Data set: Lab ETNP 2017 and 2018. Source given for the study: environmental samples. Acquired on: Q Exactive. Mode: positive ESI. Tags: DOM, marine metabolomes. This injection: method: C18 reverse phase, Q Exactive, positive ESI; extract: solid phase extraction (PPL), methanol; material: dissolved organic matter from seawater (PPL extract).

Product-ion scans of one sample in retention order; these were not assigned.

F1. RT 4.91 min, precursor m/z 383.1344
mz,intensity
157.101,37
159.081,36
173.097,48
185.097,34
187.112,41
189.091,34
199.113,43
201.091,34
203.107,47
213.091,43
215.107,36
217.086,38
227.108,50
229.123,54
231.101,54
245.118,46
255.102,45
255.138,36
259.097,47
259.132,34
273.113,70
277.108,41
283.100,36
283.128,34
291.124,43
301.108,82
301.144,54
305.103,38
319.118,100
319.156,38
329.103,35
329.140,44
337.130,67
347.113,75
347.150,50
365.122,94

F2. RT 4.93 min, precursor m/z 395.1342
mz,intensity
157.101,25
171.117,25
173.096,23
183.117,22
185.096,22
187.111,22
199.112,25
201.091,25
213.092,21
215.107,28
225.092,25
225.128,24
227.107,23
229.122,27
239.108,26
241.123,35
243.102,36
257.117,35
267.103,24
271.133,32
285.113,52
285.149,22
287.129,25
289.108,24
303.124,35
313.108,36
313.145,36
331.118,59
331.155,41
341.140,26
349.130,47
359.111,35
359.152,41
377.121,64
377.172,49
395.129,100

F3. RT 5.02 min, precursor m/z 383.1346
mz,intensity
109.065,38
135.081,33
157.102,43
173.097,44
185.096,37
187.112,45
189.091,34
203.107,38
213.092,38
213.127,35
215.107,33
217.086,42
227.108,38
229.122,56
231.102,62
245.118,51
255.102,43
255.138,39
257.118,36
259.097,48
259.134,35
273.113,77
277.108,36
283.097,37
291.124,52
301.108,71
301.144,54
305.103,34
319.118,100
319.156,41
329.139,36
337.130,59
347.113,76
347.150,51
365.125,94
365.166,46

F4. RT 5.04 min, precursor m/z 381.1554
mz,intensity
157.102,23
183.117,19
187.112,23
199.112,20
201.091,20
211.112,28
215.107,31
225.092,21
227.108,28
229.086,20
229.122,29
231.102,21
243.102,25
243.139,22
253.124,22
255.138,22
257.118,37
271.099,27
271.133,40
273.113,20
281.118,20
289.108,30
289.145,20
299.129,48
303.124,27
317.103,35
317.140,66
321.136,20
327.124,28
335.113,33
335.152,32
345.099,20
345.135,50
363.108,38
363.148,60
381.158,100

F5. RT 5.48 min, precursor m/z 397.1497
mz,intensity
161.096,36
171.117,31
173.097,40
183.117,30
187.112,40
189.091,36
191.107,33
203.106,32
213.127,34
227.107,37
229.123,38
241.122,38
243.138,31
245.117,49
255.102,36
259.133,43
269.117,38
271.133,30
273.113,45
273.145,32
287.128,62
291.123,33
301.108,30
305.139,38
315.123,80
315.159,35
319.118,39
333.134,94
343.117,39
343.155,30
351.145,51
361.127,72
361.167,45
365.132,31
379.136,81
397.146,100

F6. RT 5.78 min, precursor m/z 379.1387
mz,intensity
119.086,5
157.102,6
161.096,5
171.117,5
199.112,6
201.091,5
211.112,5
213.128,5
217.122,5
227.107,6
227.143,5
229.123,6
241.123,9
255.102,6
255.139,6
269.118,9
269.153,6
271.132,5
273.115,6
273.147,6
287.127,9
287.164,5
297.112,6
297.148,8
301.107,5
301.143,6
315.122,12
315.158,13
325.143,5
333.133,10
333.170,7
343.117,6
343.154,8
361.127,15
361.165,13
379.136,100

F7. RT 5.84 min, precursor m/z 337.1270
mz,intensity
145.101,5
157.101,8
159.117,6
161.096,4
171.117,5
173.096,4
175.112,5
185.096,5
185.132,5
187.112,5
189.091,5
199.112,5
203.107,6
213.091,4
215.107,4
217.087,4
217.122,6
227.107,7
229.122,4
231.102,6
231.138,6
245.117,7
245.154,4
255.102,4
255.138,7
259.096,4
259.132,5
273.113,11
273.149,9
291.124,8
291.160,6
301.108,5
301.144,9
319.119,10
319.155,13
337.126,100

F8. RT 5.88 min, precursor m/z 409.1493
mz,intensity
109.065,15
157.101,15
159.117,13
171.117,14
173.095,13
187.112,14
199.112,15
213.127,15
215.107,15
229.123,16
241.123,20
243.101,16
253.124,14
255.139,17
257.117,17
257.154,13
261.132,16
267.137,15
271.132,16
281.116,13
285.111,17
285.143,18
299.126,22
299.162,16
313.141,13
317.136,16
327.121,25
327.157,22
345.131,34
345.169,25
363.142,29
373.123,22
373.171,21
391.134,38
391.185,20
409.145,100

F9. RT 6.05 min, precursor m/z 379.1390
mz,intensity
157.102,14
171.117,16
173.096,13
183.117,13
185.096,12
187.112,11
199.111,15
213.127,12
215.106,13
227.107,18
227.143,13
229.122,11
241.123,20
245.117,14
255.103,12
255.138,16
269.117,19
269.154,18
271.133,13
273.114,13
273.147,16
287.128,21
287.165,14
297.113,13
297.149,22
301.145,15
315.123,27
315.160,35
325.143,11
333.134,25
333.171,17
343.118,17
343.155,27
361.128,31
361.166,36
379.137,100

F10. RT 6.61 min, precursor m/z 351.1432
mz,intensity
107.086,4
119.086,4
143.086,4
157.101,6
159.117,5
171.117,5
173.096,4
185.096,4
185.132,4
187.111,5
199.112,6
201.128,4
203.107,4
213.127,5
217.122,5
227.108,5
231.138,4
241.123,6
243.139,5
245.117,6
245.154,4
259.133,7
259.169,4
269.119,4
269.153,5
273.113,4
273.147,4
287.128,11
287.164,9
289.143,5
305.139,9
315.122,6
315.159,8
333.133,13
333.170,13
351.142,100

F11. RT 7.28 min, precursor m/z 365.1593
mz,intensity
93.070,4
105.070,4
107.085,5
109.065,4
119.086,6
123.080,4
133.101,6
145.101,5
157.102,7
159.117,5
171.117,6
173.096,5
175.111,4
199.112,4
203.107,5
213.128,5
227.144,4
241.123,5
245.155,5
255.139,7
259.134,6
273.148,7
283.133,4
283.168,6
287.127,5
287.163,4
301.143,10
301.180,7
305.138,4
319.153,10
319.190,5
329.138,8
329.174,10
347.148,12
347.185,9
365.157,100

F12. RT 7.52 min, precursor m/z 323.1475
mz,intensity
81.070,4
95.086,4
105.070,4
107.086,4
109.065,4
119.086,5
121.101,4
133.101,4
135.081,4
145.101,5
147.117,3
149.096,4
151.076,4
157.102,4
159.117,4
161.096,5
171.117,5
173.132,3
175.113,4
185.132,3
189.128,4
203.107,4
213.128,4
217.122,5
231.138,6
245.118,4
245.155,4
259.133,7
259.169,8
277.144,8
277.180,4
287.128,5
287.165,7
305.139,8
305.175,11
323.147,100

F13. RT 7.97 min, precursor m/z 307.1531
mz,intensity
95.086,4
107.086,4
109.065,4
119.086,6
121.101,4
123.081,4
133.101,6
145.101,5
147.081,4
147.117,4
151.076,4
157.102,3
159.117,5
161.096,4
171.117,4
173.096,3
173.133,5
187.112,5
187.148,3
189.127,3
201.128,5
205.123,4
215.108,3
215.143,3
229.123,5
233.117,3
243.138,5
243.174,4
247.133,4
247.169,3
261.149,6
271.133,4
271.168,6
289.144,8
289.180,11
307.152,100

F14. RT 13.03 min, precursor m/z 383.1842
mz,intensity
76.070,2
81.070,4
142.939,36
370.050,3
383.184,100

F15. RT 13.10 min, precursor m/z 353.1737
mz,intensity
142.939,86
353.174,100

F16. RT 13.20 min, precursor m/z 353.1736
mz,intensity
142.939,79
353.174,100
